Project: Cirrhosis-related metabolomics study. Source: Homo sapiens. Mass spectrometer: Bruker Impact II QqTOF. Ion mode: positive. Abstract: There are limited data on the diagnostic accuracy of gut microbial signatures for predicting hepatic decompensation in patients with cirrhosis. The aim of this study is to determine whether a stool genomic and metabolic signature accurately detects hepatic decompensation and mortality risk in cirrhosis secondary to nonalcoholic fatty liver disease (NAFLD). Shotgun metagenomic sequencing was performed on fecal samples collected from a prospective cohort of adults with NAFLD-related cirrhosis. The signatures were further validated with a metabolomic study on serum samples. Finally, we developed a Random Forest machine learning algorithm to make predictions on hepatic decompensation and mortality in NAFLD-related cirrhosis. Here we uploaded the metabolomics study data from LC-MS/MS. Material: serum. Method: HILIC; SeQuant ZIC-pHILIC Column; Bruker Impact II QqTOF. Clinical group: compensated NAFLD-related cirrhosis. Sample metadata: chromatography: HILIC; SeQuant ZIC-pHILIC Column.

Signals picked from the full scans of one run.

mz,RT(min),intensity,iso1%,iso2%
156.082,12.68,2.6e4,-,-
133.033,12.80,1.9e4,-,-
315.238,12.80,3.3e3,-,-
310.199,12.82,2.9e3,-,-
110.076,13.03,4.5e3,-,-
156.082,13.04,2.8e4,9,-
170.098,13.06,3.5e3,-,-
111.060,13.20,2.8e3,-,-
178.065,13.36,2.8e3,-,-
83.026,14.18,2.9e3,-,-
203.156,14.53,7.3e3,-,-
189.166,14.57,2.7e3,-,-
175.150,14.76,4.3e3,-,-
161.134,15.35,1.4e4,12,-
309.173,15.75,6.8e3,18,-
295.157,16.00,4.1e3,13,-
118.091,16.12,5.9e3,-,-
131.095,16.13,5.7e3,14,-
293.225,16.16,6.1e3,-,-
129.107,16.16,5.0e3,-,-
130.091,16.18,7.3e4,-,-
147.118,16.18,2.2e5,7,1
84.085,16.18,8.0e3,8,-
169.101,16.21,4.7e3,-,-
133.102,16.58,4.5e4,6,-
115.091,16.58,6.5e3,-,-
116.075,16.60,2.5e4,8,-
189.141,16.68,9.2e3,11,-
176.128,16.98,4.3e3,-,-
175.125,17.06,5.2e4,-,-
197.107,17.16,8.0e3,-,-
486.985,17.16,5.6e3,13,-
90.981,17.16,5.3e3,-,-
568.988,17.16,4.0e3,-,-
650.991,17.16,3.6e3,23,-
219.089,17.21,7.3e3,10,-
732.996,17.21,3.9e3,-,-
814.998,17.21,3.1e3,-,-
383.096,17.21,3.0e3,-,-
788.012,17.26,3.7e3,-,-
706.010,17.26,3.7e3,-,-
583.003,17.31,2.0e4,17,6
172.985,17.31,1.0e4,-,-
501.000,17.36,2.8e4,-,-
830.016,17.36,2.9e3,-,-
747.010,17.41,1.5e4,21,-
713.518,17.41,4.5e3,-,-
418.996,17.46,1.9e4,12,-
665.007,17.46,1.6e4,-,-
754.019,17.46,1.1e4,50,-
713.018,17.46,1.1e4,17,-
515.016,17.52,3.6e5,12,3
679.023,17.52,1.2e5,18,5
761.026,17.52,8.8e4,21,6
720.026,17.52,2.4e4,18,-
795.020,17.52,1.2e4,19,-
829.014,17.52,1.2e4,-,-
843.533,17.52,1.1e4,131,-
720.528,17.52,1.0e4,-,-
672.016,17.52,8.9e3,16,-
911.018,17.52,7.1e3,-,-
959.028,17.52,6.5e3,27,-
269.005,17.57,1.1e6,6,1
433.012,17.57,3.3e5,11,3
351.009,17.57,1.2e5,10,2
843.030,17.57,6.3e4,22,5
925.034,17.57,2.7e4,27,6
802.029,17.57,2.3e4,20,2
884.032,17.57,1.7e4,23,-
761.529,17.57,1.2e4,150,-
802.531,17.57,1.0e4,15,-
884.534,17.57,8.4e3,15,-
1000.031,17.57,5.4e3,29,-
795.523,17.57,5.1e3,-,-
836.524,17.57,4.8e3,-,-
918.528,17.57,3.7e3,18,-
959.530,17.57,3.2e3,27,-
104.997,17.62,9.0e5,2,-
187.001,17.62,7.8e5,4,1
597.019,17.62,1.8e5,16,4
254.990,17.62,3.3e4,7,-
638.022,17.62,1.7e4,39,-
81.035,17.62,1.5e4,-,-
966.036,17.62,1.0e4,29,-
836.023,17.62,9.8e3,21,-
918.026,17.62,8.1e3,-,-
679.525,17.62,7.8e3,13,-
925.536,17.62,6.4e3,115,-
631.013,17.62,5.7e3,44,-
993.021,17.62,5.2e3,33,12
966.539,17.62,4.9e3,60,-
877.524,17.62,4.3e3,-,-
336.993,17.62,4.1e3,-,-
597.521,17.62,3.2e3,-,-
1000.534,17.62,2.9e3,21,-
877.025,17.67,9.1e3,23,-
123.008,17.67,5.5e3,-,-
502.004,17.72,4.3e3,28,-
672.518,17.72,3.0e3,-,-
666.011,17.81,3.6e3,32,-
870.018,17.86,2.9e3,-,-
202.976,18.05,3.9e4,5,9
530.990,18.05,3.1e4,15,12
448.987,18.05,2.5e4,14,10
612.994,18.05,1.7e4,18,13
694.997,18.05,1.1e4,22,-
777.000,18.05,7.6e3,27,-
680.981,18.05,5.5e3,26,-
859.005,18.05,4.7e3,34,-
844.989,18.05,3.7e3,23,-
762.987,18.05,3.7e3,31,25
284.979,18.10,5.0e4,7,7
120.971,18.10,4.9e4,2,7
366.983,18.10,1.3e4,11,10
516.974,18.10,7.8e3,15,16
598.978,18.10,6.8e3,17,-
546.964,18.15,1.4e4,15,19
628.967,18.15,9.5e3,16,-
434.970,18.15,6.7e3,12,-
270.963,18.15,5.9e3,-,-
710.971,18.15,5.4e3,23,-
792.974,18.15,3.9e3,-,-
778.959,18.15,3.0e3,27,-
464.961,18.20,1.3e4,13,21
382.957,18.20,7.6e3,12,19
532.950,18.20,7.0e3,14,20
450.945,18.20,5.0e3,13,29
644.940,18.20,4.7e3,16,-
614.952,18.20,4.5e3,-,-
696.957,18.20,4.1e3,19,-
300.953,18.25,1.6e4,9,18
562.938,18.25,6.7e3,14,29
630.924,18.25,3.5e3,-,-
726.947,18.25,3.2e3,-,-
218.950,18.30,1.6e4,7,18
480.934,18.30,6.6e3,13,23
316.928,18.30,5.7e3,-,-
548.922,18.30,5.0e3,16,25
286.938,18.30,4.1e3,-,-
630.929,18.30,3.4e3,-,-
466.919,18.30,3.0e3,-,-
578.912,18.30,2.8e3,-,-
136.945,18.34,7.8e4,3,15
398.931,18.34,3.3e3,-,-
234.924,18.39,3.6e3,-,-
122.929,18.55,6.9e3,-,-
83.026,24.94,2.0e4,-,-
98.980,24.94,4.7e3,-,-
118.091,24.94,4.3e3,-,-
157.023,24.94,3.9e3,-,-
155.981,24.94,3.6e3,-,-
250.185,27.48,4.4e3,-,-
228.203,28.23,1.2e4,22,-
73.069,29.45,3.7e3,-,-
